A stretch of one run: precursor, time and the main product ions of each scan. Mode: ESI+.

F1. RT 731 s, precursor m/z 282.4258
107.1024;6
111.0988;6
121.1476;10
123.1485;9
125.1024;8
135.0851;19
136.0676;4
137.1378;8
149.1388;19
151.1157;7
163.1277;14
165.1327;5
167.0719;4
170.1721;4
177.1471;15
184.1882;4
191.1665;7
198.2151;4
247.2053;100
248.2117;16
265.2355;84
266.2366;15

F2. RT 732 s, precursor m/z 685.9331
667.8202;3
668.3615;100
669.3150;49
670.2581;4

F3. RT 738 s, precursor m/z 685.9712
668.3791;100
669.3281;44
670.3619;6

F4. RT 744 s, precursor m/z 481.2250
191.9916;9
192.9911;3
233.0533;2
246.9605;6
247.8980;3
273.0368;4
297.2186;2
312.9906;4
325.1779;2
337.1068;7
340.1509;2
351.0588;4
352.8654;2
354.0156;5
355.1698;100
356.1539;18
357.2076;8
358.1004;2
382.3711;3
461.1681;15
462.2995;3
463.5103;2

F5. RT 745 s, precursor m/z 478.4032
191.9841;100
192.9862;15
203.9817;11
217.9825;39
232.0293;9
236.0022;9
247.0195;28
248.0097;26
260.0281;11
270.0101;27
272.0908;14
286.0337;18
312.0329;23
328.0128;10
336.1290;35
337.1555;14
338.0974;21
354.0751;70
355.0226;15
356.1299;49
460.1830;57
461.1855;10

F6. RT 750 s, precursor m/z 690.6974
218.2049;4
232.1040;13
233.1603;5
250.0112;3
336.1396;52
337.1137;8
350.1396;100
351.1712;22
352.1441;4
354.2089;5
368.1531;11
369.1274;3
463.2408;29
464.2417;6
477.2105;20
478.2408;3
563.2480;93
564.2335;18
565.3169;4
577.2347;48
578.2607;11
579.2087;3

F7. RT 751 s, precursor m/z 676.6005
196.1486;4
218.0780;15
232.0529;8
236.1125;5
336.1505;83
337.1537;16
350.1889;48
351.2096;11
352.1566;5
354.1563;9
368.1909;5
449.2497;18
450.1693;3
463.2190;23
464.1938;7
549.2571;50
550.2120;12
563.2528;100
564.2751;29
565.2466;4
668.3211;20
669.3558;4

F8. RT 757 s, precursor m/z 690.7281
218.0936;10
232.1345;16
250.1150;3
336.1410;52
337.1622;9
350.1643;100
351.1545;19
352.1835;4
354.1740;4
368.1923;15
369.1530;3
463.2562;29
464.2488;6
477.2629;16
478.2388;6
563.2676;90
564.2481;18
565.2391;6
577.2706;50
578.2451;11
579.3085;3
646.3724;3

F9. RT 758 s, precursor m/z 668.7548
196.0900;17
200.0955;7
210.1348;100
211.1392;13
214.1117;16
228.1164;32
229.1335;2
328.1222;4
377.1685;2
441.2569;18
442.1501;3
455.2172;9
456.0889;2
541.3013;26
542.3093;9
555.3153;16
630.4170;4
640.3469;10
650.3699;2
662.2635;7
663.2770;12
664.3869;4

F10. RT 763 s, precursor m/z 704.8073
210.1307;4
232.1417;15
250.0696;3
350.1753;97
351.1512;22
352.1570;3
364.2045;4
368.1617;13
477.2343;30
478.2303;10
495.2625;3
577.2815;100
578.2838;29
579.2148;3
591.2734;3

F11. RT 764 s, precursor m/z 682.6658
200.1129;5
210.1385;100
211.1493;8
228.1210;36
229.1405;5
328.2026;3
455.2350;19
456.2707;4
473.2526;3
555.2789;31
556.3146;9
654.3613;8
676.2986;3
677.3194;8

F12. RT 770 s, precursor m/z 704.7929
232.0869;17
250.1323;6
350.1687;100
351.1428;19
352.1642;4
364.2089;2
368.2236;8
369.1780;3
477.2116;25
478.2289;4
495.3261;6
577.2559;97
578.2822;26
579.2715;4
591.2647;2

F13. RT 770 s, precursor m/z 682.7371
200.0046;3
210.1164;100
211.1434;10
224.1866;2
228.1151;36
229.0849;7
328.1975;3
455.2534;18
456.2815;4
555.2992;23
556.2986;9
654.3632;5
655.3516;4

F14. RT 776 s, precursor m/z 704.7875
210.1085;3
232.1285;19
233.1312;2
250.1366;2
350.1378;100
351.1530;20
352.1361;3
368.1442;16
369.1473;3
477.2612;28
478.2351;7
479.2994;2
495.2736;3
577.2566;100
578.2620;26
579.3047;4
591.2734;2

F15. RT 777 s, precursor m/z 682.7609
200.0869;7
210.1127;100
211.1437;11
224.2144;3
228.1334;44
229.1070;4
328.1542;6
455.2468;18
456.2396;7
473.1602;4
555.2675;32
556.2445;7
557.3190;2
654.3749;11
655.2953;4
677.2860;3

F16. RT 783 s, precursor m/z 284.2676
102.1113;86
111.0289;11
116.0886;42
125.0880;14
130.1666;17
135.0645;24
139.1062;13
142.0215;12
143.1332;11
149.1417;32
165.1110;12
172.1634;19
185.1450;9
186.1493;16
191.2293;15
200.1730;16
214.2504;25
242.1973;13
247.1622;98
248.1375;17
265.2350;100
266.2054;24

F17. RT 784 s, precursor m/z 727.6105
210.1078;22
211.1204;3
228.1172;7
435.3185;3
453.3124;2
455.2664;4
473.3195;3
555.3311;8
654.4108;3
682.3616;100
683.3088;25
710.3762;3

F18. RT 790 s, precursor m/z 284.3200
102.1419;33
107.0410;10
116.1273;14
121.1170;8
125.1268;12
130.0892;7
135.1185;20
144.1865;8
149.1895;9
151.1613;10
158.1650;7
163.0916;10
186.1924;11
191.1704;12
200.1195;8
214.2108;8
226.1535;8
247.1846;96
248.2038;30
264.1277;7
265.1876;100
266.2169;16

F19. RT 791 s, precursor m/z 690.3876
218.1128;7
232.0865;14
250.1228;5
336.1711;49
337.1352;11
350.1721;100
351.1663;22
352.2474;4
353.1942;4
354.1573;7
368.1718;13
409.2948;4
463.2505;32
464.2561;6
477.2545;12
549.3879;6
563.2495;98
564.2223;17
577.2632;51
578.2773;11
671.3300;4
688.2333;4

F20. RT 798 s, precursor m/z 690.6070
210.1649;4
218.1271;7
232.1069;16
336.1418;58
337.1707;9
350.1520;100
351.1746;16
354.2446;4
368.1961;13
463.2349;31
464.3438;7
477.2617;15
478.2162;4
549.4065;9
563.2845;86
564.2863;21
565.2349;4
577.2482;46
578.2972;10
579.1996;4
646.3677;4
688.2543;6

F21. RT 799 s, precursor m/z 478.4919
191.9717;100
203.9840;14
218.0061;44
235.9330;15
243.9671;13
247.0222;23
248.0163;26
260.0175;15
270.0292;36
272.0687;14
286.0279;17
298.0402;18
312.0810;23
328.0854;12
336.0257;33
337.0943;14
338.1098;28
354.0714;83
355.0520;9
356.0563;39
460.1712;62
461.2044;14

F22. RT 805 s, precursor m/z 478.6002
191.9843;100
192.9403;7
203.9725;13
217.9966;26
243.9858;12
246.9935;18
247.9952;24
259.9902;22
269.9965;27
272.0706;14
286.0306;20
288.0275;9
298.0376;18
312.0606;26
336.0992;32
337.1096;7
338.1397;11
354.1013;83
355.0953;18
356.1102;48
460.2239;38
461.2293;15

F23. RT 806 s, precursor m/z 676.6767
218.0733;12
232.1145;5
236.1013;3
336.1136;83
337.1398;15
338.0992;3
350.1611;44
351.1983;7
354.2150;7
368.1517;6
449.2119;14
450.1883;2
463.2705;27
464.2422;8
481.2766;3
535.4502;2
549.2450;43
550.2246;12
563.2515;100
564.2516;20
565.2522;5
657.2971;3

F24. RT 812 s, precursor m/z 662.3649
196.1237;2
218.0649;13
236.0808;5
336.1365;99
337.1461;16
338.1721;4
354.1142;7
355.1345;2
449.2043;29
450.2568;8
467.2266;3
535.2726;4
549.2401;100
550.2167;18
551.1786;6

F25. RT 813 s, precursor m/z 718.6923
232.1063;10
246.1008;9
250.0837;4
350.1722;37
351.1625;8
364.1686;68
365.1699;13
368.1217;3
382.1969;6
383.0655;2
463.3025;3
477.2904;8
491.2114;17
492.3035;6
575.4512;3
577.4323;12
591.2760;100
592.2677;25
593.3209;4
649.2087;3

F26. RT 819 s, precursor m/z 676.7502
196.1201;3
218.0717;15
219.1133;6
232.1393;7
336.1172;92
337.1319;22
338.1583;6
350.1421;46
351.1460;11
352.1645;4
354.1408;10
368.1387;5
449.2267;11
463.2409;34
464.2412;8
537.2878;2
537.5013;3
549.2683;54
550.2141;9
563.2708;100
564.2717;30
565.2090;3

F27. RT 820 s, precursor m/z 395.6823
185.1599;7
215.0880;7
237.1465;6
251.1268;29
253.1945;14
267.2572;6
269.1518;49
270.1727;8
271.1386;11
283.2260;6
293.1470;46
294.1741;6
297.2075;14
307.1977;19
311.1920;100
312.2015;18
325.2272;20
336.2040;6
376.3518;15
377.2910;87
378.2774;27
379.2554;9

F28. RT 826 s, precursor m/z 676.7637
218.0718;11
232.1304;8
236.1159;4
336.1525;87
337.1221;21
338.1786;2
350.1394;51
351.1269;8
354.1199;11
368.1421;3
449.2010;13
450.2402;3
463.2466;29
464.2653;5
465.2392;2
467.2501;4
481.2807;3
549.2330;50
550.2726;11
563.2461;100
564.2588;25
565.2831;3

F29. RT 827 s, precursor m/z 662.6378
218.1021;12
236.1076;3
336.1597;100
337.1221;15
338.1277;2
350.1970;4
354.1133;8
449.2372;33
450.2368;5
467.1982;2
495.2654;3
549.2712;97
550.2771;27
551.2869;8
607.2843;3
642.4169;2
643.3196;3
657.3998;22
658.4455;12
659.4135;3

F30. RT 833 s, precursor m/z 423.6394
199.1745;5
253.2098;8
267.2042;7
269.1759;19
270.1737;5
279.1503;5
281.2076;4
295.2145;5
297.2130;88
298.1954;31
307.2054;7
309.2388;70
310.2231;20
311.2195;86
312.2024;21
313.1899;9
325.2085;41
326.2046;9
335.2546;5
339.2562;6
405.2985;100
406.3300;30

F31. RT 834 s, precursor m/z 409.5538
189.0425;16
203.0794;15
213.0742;14
229.1333;13
231.1492;21
251.1169;24
255.1190;19
256.1866;24
257.1321;19
267.1683;24
270.1874;25
283.0788;18
284.1451;21
285.1155;100
295.2012;17
297.1887;34
339.1638;17
350.2217;16
374.2037;14
381.1472;14
391.3354;56
392.3480;45

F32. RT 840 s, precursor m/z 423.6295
171.0982;6
253.1958;12
267.2053;10
269.1848;26
270.1374;6
271.1096;6
279.1140;8
297.1874;100
298.1689;14
309.2481;90
310.2346;25
311.2025;66
312.2098;13
321.1737;6
325.1750;37
326.1940;10
335.2944;6
339.1646;11
349.2367;6
364.3367;6
405.2919;92
406.2947;18

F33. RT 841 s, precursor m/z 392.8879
148.9813;100
149.9814;13
166.9812;18
169.0754;3
225.2052;5
237.1729;4
249.1436;7
259.7361;7
260.1503;9
260.9868;6
265.1685;4
267.1165;11
268.1289;56
269.1479;15
270.1363;3
278.3095;3
279.0456;55
279.7609;5
280.0653;9
281.1631;18
291.1616;5
323.1784;3

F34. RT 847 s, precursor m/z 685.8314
210.1655;24
388.2391;14
405.3055;18
469.3345;15
512.3391;14
538.6156;19
587.4161;15
612.4066;21
618.2234;20
625.3972;17
639.1627;16
640.3689;100
641.1308;35
647.1844;19
666.3788;29
667.4512;14
668.3276;89
669.2219;24
679.3899;17
680.3286;31
681.3622;25
682.5134;20

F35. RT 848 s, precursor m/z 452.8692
184.1945;5
312.3587;100
313.3420;28
436.3224;3

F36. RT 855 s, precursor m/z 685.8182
195.9940;27
254.1155;13
279.0542;11
325.0843;17
380.1468;15
427.1781;25
437.1156;30
456.1167;15
460.0843;10
538.3412;18
558.1733;36
586.4911;13
591.5220;18
625.3946;20
639.3683;12
640.2422;100
641.2596;20
667.2731;10
668.3920;46
669.3438;36
670.0588;28
683.2147;12

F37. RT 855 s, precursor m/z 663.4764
336.1389;14
337.1936;4
449.2404;8
495.2907;31
496.2704;19
549.2734;16
550.2743;5
551.2842;100
552.2668;27
607.3109;88
608.2693;32

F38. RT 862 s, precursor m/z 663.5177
336.1398;29
337.1288;7
354.1129;3
449.2086;10
450.2107;3
495.2499;31
496.2573;13
549.2880;35
550.2784;10
551.2869;100
552.2466;35
593.3963;3
607.3165;96
608.2900;39

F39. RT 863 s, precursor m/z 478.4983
191.9823;95
192.9770;10
203.9737;11
217.9784;49
235.9537;14
247.0086;17
247.9984;31
259.9669;23
270.0331;24
271.0533;12
272.0397;25
286.0515;19
298.0129;19
312.0000;26
328.0103;15
336.0710;41
337.0395;10
338.0918;26
354.0843;100
356.0905;44
460.2241;72
461.2445;21

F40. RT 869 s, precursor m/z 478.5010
191.9686;100
217.9735;38
235.9485;14
243.9568;10
246.9456;19
247.9842;22
260.0609;15
270.0547;28
272.0439;13
286.0040;25
298.0277;15
312.0198;13
314.0532;11
328.0277;14
336.0798;23
337.1414;11
338.0534;18
354.0703;81
355.0385;14
356.1078;44
460.2077;48
461.1666;11

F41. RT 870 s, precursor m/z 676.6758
218.0867;15
232.1151;8
236.0535;3
336.1307;100
337.1479;14
350.1765;61
351.1920;11
354.1765;9
368.1474;5
449.2100;16
450.1728;4
463.2285;29
464.3002;3
481.2004;4
489.2401;4
505.4043;5
549.2090;53
550.2437;11
563.2708;96
564.2385;29
565.2633;8
674.5112;5

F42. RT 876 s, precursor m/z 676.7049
218.1023;10
232.0865;8
236.0827;4
336.1426;72
337.1577;13
338.2153;3
350.1472;38
351.1658;7
354.1439;7
368.1236;4
449.2275;15
463.2154;21
464.2777;7
465.2133;2
549.2435;36
550.2351;9
563.2622;100
564.2394;22
565.1981;4
674.4495;3

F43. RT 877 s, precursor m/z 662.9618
218.1001;12
236.1428;3
322.1507;2
336.1281;90
337.1166;22
338.0915;3
354.1375;9
449.2325;32
450.1960;7
451.2567;2
495.2699;11
496.3036;5
535.1881;3
549.2647;100
550.2231;31
551.2527;28
552.3072;10
607.3092;23
608.2830;3

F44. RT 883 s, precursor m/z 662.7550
218.0851;14
219.1280;2
236.1120;6
336.1241;80
337.1292;17
338.1554;3
354.1780;13
435.2053;3
449.2447;31
450.2012;7
495.2377;10
496.2565;5
535.2374;3
549.2490;100
550.2636;24
551.2671;20
552.2466;5
607.2983;14

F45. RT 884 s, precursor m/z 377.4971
131.1007;7
142.0662;12
143.1052;7
144.1013;7
157.0852;57
158.0921;7
159.1006;100
160.0971;9
171.0873;81
172.0858;17
183.1337;10
185.0907;13
197.0939;35
198.0166;6
199.0910;9
209.1164;10
211.1440;10
223.1213;6
225.1040;6
251.0929;15
252.1613;5
253.1473;27

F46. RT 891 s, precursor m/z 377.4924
157.1351;22
159.1246;23
171.1243;22
183.1151;13
185.1204;14
195.0811;10
197.0962;24
209.0981;11
211.1319;10
223.1348;18
237.1345;16
249.1546;30
250.1563;9
251.1273;89
252.1234;20
253.1761;33
269.1743;10
283.2071;15
293.2007;100
294.1772;17
297.1932;15
307.1597;24

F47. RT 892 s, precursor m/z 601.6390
233.1118;5
319.2340;5
349.1529;100
350.1427;15
415.1980;8
435.7749;5
459.2975;15
516.2013;5
527.4725;5
532.1687;11
533.1321;6
534.1458;5
539.2321;5
543.4202;6
554.4835;6
557.2829;7
565.2415;5
567.3558;5
571.3784;5
582.2108;6
583.3162;7
584.3297;10

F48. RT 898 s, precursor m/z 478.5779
191.9796;100
193.0646;14
203.9810;18
217.9753;35
243.9859;13
247.0568;23
248.0371;32
257.9866;13
259.9712;16
270.0732;25
272.0344;17
286.0327;20
298.0346;12
312.0189;25
314.0368;12
328.0125;12
336.0643;30
338.0527;13
354.0820;100
355.0860;23
356.0659;52
460.2042;76

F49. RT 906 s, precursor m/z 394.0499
134.0908;76
135.1057;12
199.0690;11
211.1494;9
223.0397;4
225.0085;5
227.1709;6
241.1111;5
251.1266;8
252.1940;5
265.1730;5
267.1452;21
268.1238;100
269.1558;38
270.1735;6
283.1745;6
309.2037;6
322.2271;30
323.2495;35
335.1881;16
336.1795;7
375.2457;6

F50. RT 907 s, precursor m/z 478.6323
191.9658;100
218.0039;48
244.0014;13
247.0187;23
248.0335;28
260.0231;17
270.0173;40
272.0444;19
286.0063;14
296.1025;10
298.0378;19
312.0332;30
314.0651;12
336.0836;37
337.0839;10
338.0468;17
354.0994;89
355.0649;17
356.1031;42
357.0928;10
460.2065;56
461.1668;19

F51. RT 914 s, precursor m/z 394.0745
134.1225;38
135.1043;8
185.0975;6
187.1437;8
199.0294;10
209.1213;5
211.1361;9
239.1375;6
251.1458;9
267.1276;17
268.1156;100
269.1317;39
270.1204;5
291.1022;6
309.1979;8
313.2315;6
322.2023;14
323.2453;13
335.1746;13
336.2126;6
337.2225;23
375.3267;13

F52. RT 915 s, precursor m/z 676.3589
218.0773;11
232.0045;5
236.1047;4
250.0590;4
336.1296;100
337.1442;17
350.1386;51
351.1494;13
352.2770;4
354.1889;11
368.1602;5
419.1141;15
449.2190;23
450.1769;5
463.2380;38
541.2444;26
542.3666;5
549.2661;57
550.2351;11
563.2602;90
564.2336;24
565.2178;3

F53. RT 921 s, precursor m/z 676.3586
218.1098;12
219.0922;3
232.1071;10
236.0371;5
336.0973;96
337.1279;15
338.2000;7
350.1631;49
351.1136;8
354.1248;14
368.2254;9
419.1914;5
449.2252;13
450.2716;3
463.2467;33
464.2525;7
541.3373;10
549.2411;52
550.2594;8
563.2501;100
564.2980;25
565.1854;4

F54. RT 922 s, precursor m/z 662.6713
218.0933;10
219.0828;3
236.0791;5
336.1512;90
337.1260;18
338.1490;3
354.1404;10
449.1982;36
450.2616;6
489.3283;2
549.2510;100
550.2348;25
551.2317;7
607.3412;3

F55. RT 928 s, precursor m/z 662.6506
218.0712;12
236.0555;4
336.1150;84
337.1351;16
338.1397;3
354.1652;11
449.2308;26
450.2736;6
549.2477;100
550.2217;20
551.3099;7
607.3208;3

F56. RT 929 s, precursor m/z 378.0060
155.0492;14
157.0859;60
159.0870;88
171.0969;100
183.1146;12
185.1067;33
195.0855;15
197.1088;43
199.0746;20
209.1026;15
211.1319;37
213.1132;14
223.1009;16
239.1330;13
251.1263;52
253.1366;94
283.2261;18
293.1802;76
294.1427;28
295.2037;34
307.1920;20
309.1932;31

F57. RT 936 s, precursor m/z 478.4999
191.9836;100
203.9688;11
217.9955;40
232.0044;11
243.9727;11
246.9848;26
247.9856;30
259.9359;11
270.0081;29
272.0444;17
285.9926;21
288.0022;12
298.0710;16
312.0114;21
314.0546;11
336.0790;42
338.0801;17
354.0775;89
355.0811;21
356.0919;43
460.2119;59
461.1884;14

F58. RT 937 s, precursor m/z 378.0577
147.0523;25
157.1325;45
159.0832;98
171.0946;67
185.0917;28
195.0574;28
197.0951;48
199.1352;28
211.1438;27
213.1528;23
239.0724;30
251.0526;45
253.0745;55
265.2098;25
283.1945;54
291.2029;27
293.1870;100
295.1922;62
307.1559;26
308.1255;23
311.0816;40
317.1697;45

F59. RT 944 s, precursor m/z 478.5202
191.9900;100
203.9539;11
217.9738;45
235.9284;10
244.0026;15
246.9655;24
247.9856;31
259.9802;22
270.0193;29
272.0224;15
286.0305;11
298.0395;20
312.0188;44
328.0607;20
336.0838;35
338.0826;27
354.0874;78
355.1025;19
356.0922;40
460.1864;56
461.1765;20
462.3100;10

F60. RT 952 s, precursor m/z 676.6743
218.1476;13
219.1100;2
232.0829;10
236.1254;5
336.1284;88
337.1489;16
338.1780;4
350.1460;48
351.1573;8
352.1437;2
354.1521;9
368.2181;6
449.2404;13
450.1481;2
463.2620;28
464.2771;6
481.1670;2
549.2442;51
550.2435;8
563.2593;100
564.2587;28
565.2714;5

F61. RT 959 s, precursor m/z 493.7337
269.0772;13
381.2415;100
382.2438;19
383.2092;2
476.1818;2

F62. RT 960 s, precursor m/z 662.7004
218.1142;12
336.1289;86
337.0970;17
338.1509;4
354.1906;7
380.3080;4
449.2414;32
450.2353;5
495.2459;2
535.2764;3
549.2596;100
550.2842;23
551.2380;8
607.3387;3

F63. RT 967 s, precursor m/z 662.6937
218.0751;13
236.1018;3
322.1747;3
336.1250;94
337.1114;16
338.1647;3
350.1211;2
354.1334;12
380.2906;3
449.2160;30
450.1782;5
467.2575;4
495.1879;2
535.2625;3
549.2493;100
550.2269;23
551.2210;9
607.2823;3

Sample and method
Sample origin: Fungi
Instrument: amaZon X
Preparation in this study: Crude extracts of fungal strains in pure culture analysed by UPLC-ESI-MS/MS on an amaZon X ion trap.
Study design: Crude extracts of many fungal strains isolated from plant root endosphere were profiled by UPLC-ESI-MS/MS for chemotaxonomy. Each run is a different strain in pure culture.
Method: UPLC-ESI-MS/MS, amaZon X
Material: crude extract of pure fungal culture
Setting: root endosphere isolate
Data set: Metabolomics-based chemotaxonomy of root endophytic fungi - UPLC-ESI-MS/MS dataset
